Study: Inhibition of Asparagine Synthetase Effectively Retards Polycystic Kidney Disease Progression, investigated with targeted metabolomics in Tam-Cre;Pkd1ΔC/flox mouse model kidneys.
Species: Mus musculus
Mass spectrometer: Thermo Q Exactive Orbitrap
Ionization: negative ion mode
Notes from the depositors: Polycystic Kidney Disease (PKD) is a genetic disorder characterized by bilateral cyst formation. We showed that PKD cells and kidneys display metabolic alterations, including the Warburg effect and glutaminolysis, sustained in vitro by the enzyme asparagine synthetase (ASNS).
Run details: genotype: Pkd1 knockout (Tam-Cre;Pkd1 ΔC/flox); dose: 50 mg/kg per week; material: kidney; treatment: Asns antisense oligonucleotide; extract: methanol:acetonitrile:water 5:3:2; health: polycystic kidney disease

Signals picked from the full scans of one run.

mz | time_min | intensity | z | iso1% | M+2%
347.103 | 0.63 | 3.2e5 | - | - | -
236.971 | 0.63 | 2.3e5 | - | - | -
196.029 | 0.63 | 2.1e5 | - | - | -
221.060 | 0.63 | 1.8e5 | - | - | -
69.009 | 0.63 | 1.6e5 | - | - | -
92.025 | 0.63 | 1.2e5 | - | - | -
355.067 | 0.63 | 1.1e5 | - | - | -
177.968 | 0.63 | 8.2e4 | - | - | -
266.088 | 0.64 | 6.5e5 | - | - | -
178.018 | 0.64 | 6.0e5 | - | - | -
397.115 | 0.64 | 5.6e5 | - | - | -
260.125 | 0.64 | 5.6e5 | - | - | -
429.104 | 0.64 | 4.0e5 | - | - | -
336.141 | 0.64 | 4.0e5 | - | - | -
563.179 | 0.64 | 3.4e5 | - | - | -
277.033 | 0.64 | 2.5e5 | - | - | -
444.033 | 0.64 | 2.2e5 | - | - | -
213.017 | 0.64 | 1.3e5 | - | - | -
596.166 | 0.64 | 5.6e5 | - | - | -
307.115 | 0.64 | 5.2e5 | - | - | -
693.119 | 0.64 | 4.6e5 | - | - | -
721.181 | 0.64 | 3.9e5 | - | - | -
175.061 | 0.64 | 3.5e5 | - | - | -
549.175 | 0.64 | 3.3e5 | - | - | -
728.255 | 0.64 | 3.0e5 | - | - | -
385.140 | 0.64 | 3.0e5 | - | - | -
131.046 | 0.64 | 2.7e5 | - | - | -
159.030 | 0.64 | 2.4e5 | - | - | -
391.103 | 0.64 | 2.4e5 | - | - | -
445.981 | 0.64 | 2.3e5 | - | - | -
461.156 | 0.64 | 2.1e5 | - | - | -
221.984 | 0.64 | 1.7e5 | - | - | -
394.112 | 0.64 | 1.5e5 | - | - | -
487.075 | 0.64 | 1.3e5 | - | - | -
269.089 | 0.64 | 1.1e5 | - | - | -
278.981 | 0.64 | 1.1e5 | - | - | -
73.041 | 0.64 | 5.5e4 | - | - | -
860.261 | 0.65 | 6.6e5 | - | - | -
347.053 | 0.65 | 6.5e5 | - | - | -
888.242 | 0.65 | 6.4e5 | - | - | -
299.101 | 0.65 | 6.1e5 | - | - | -
853.188 | 0.65 | 5.5e5 | - | - | -
445.107 | 0.65 | 4.0e5 | - | - | -
361.138 | 0.65 | 3.9e5 | - | - | -
588.230 | 0.65 | 3.6e5 | - | - | -
321.130 | 0.65 | 3.1e5 | - | - | -
853.269 | 0.65 | 2.8e5 | - | - | -
432.129 | 0.65 | 2.6e5 | - | - | -
659.267 | 0.65 | 2.0e5 | - | - | -
816.306 | 0.65 | 1.7e5 | - | - | -
78.958 | 0.65 | 1.6e5 | - | - | -
284.099 | 0.65 | 1.6e5 | - | - | -
303.096 | 0.65 | 1.5e5 | - | - | -
396.056 | 0.65 | 1.2e5 | - | - | -
499.183 | 0.65 | 1.2e5 | - | - | -
388.149 | 0.65 | 8.2e4 | - | - | -
604.102 | 0.65 | 7.8e4 | - | - | -
125.007 | 0.65 | 6.8e5 | - | - | -
756.154 | 0.65 | 5.0e5 | - | - | -
499.052 | 0.65 | 3.9e5 | - | - | -
268.104 | 0.65 | 3.9e5 | - | - | -
197.022 | 0.65 | 3.7e5 | - | - | -
830.322 | 0.65 | 3.6e5 | - | - | -
325.125 | 0.65 | 3.5e5 | - | - | -
127.051 | 0.65 | 3.5e5 | - | - | -
121.992 | 0.65 | 3.5e5 | - | - | -
314.101 | 0.65 | 3.2e5 | - | - | -
318.096 | 0.65 | 3.0e5 | - | - | -
85.004 | 0.65 | 2.7e5 | - | - | -
379.094 | 0.65 | 2.6e5 | - | - | -
125.005 | 0.65 | 2.5e5 | - | - | -
317.147 | 0.65 | 2.4e5 | - | - | -
93.973 | 0.65 | 2.4e5 | - | - | -
442.162 | 0.65 | 2.1e5 | - | - | -
818.276 | 0.65 | 2.0e5 | - | - | -
70.913 | 0.65 | 1.7e5 | - | - | -
109.041 | 0.65 | 1.7e5 | - | - | -
317.114 | 0.65 | 1.6e5 | - | - | -
65.015 | 0.65 | 1.4e5 | - | - | -
93.021 | 0.65 | 1.3e5 | - | - | -
237.062 | 0.65 | 1.1e5 | - | - | -
288.076 | 0.65 | 1.1e5 | - | - | -
264.109 | 0.65 | 1.1e5 | - | - | -
348.106 | 0.65 | 1.1e5 | - | - | -
87.020 | 0.65 | 9.8e4 | - | - | -
122.036 | 0.65 | 8.2e4 | - | - | -
250.022 | 0.65 | 7.8e4 | - | - | -
75.525 | 0.65 | 6.7e4 | - | - | -
641.090 | 0.65 | 6.6e4 | - | - | -
84.803 | 0.65 | 6.0e4 | - | - | -
101.024 | 0.66 | 6.2e5 | - | - | -
79.957 | 0.66 | 5.5e5 | - | - | -
173.082 | 0.66 | 5.1e5 | - | - | -
98.025 | 0.66 | 4.8e5 | - | - | -
73.567 | 0.66 | 4.3e5 | - | - | -
375.154 | 0.66 | 4.1e5 | - | - | -
271.104 | 0.66 | 3.7e5 | - | - | -
256.104 | 0.66 | 3.5e5 | - | - | -
312.130 | 0.66 | 3.1e5 | - | - | -
115.040 | 0.66 | 2.9e5 | - | - | -
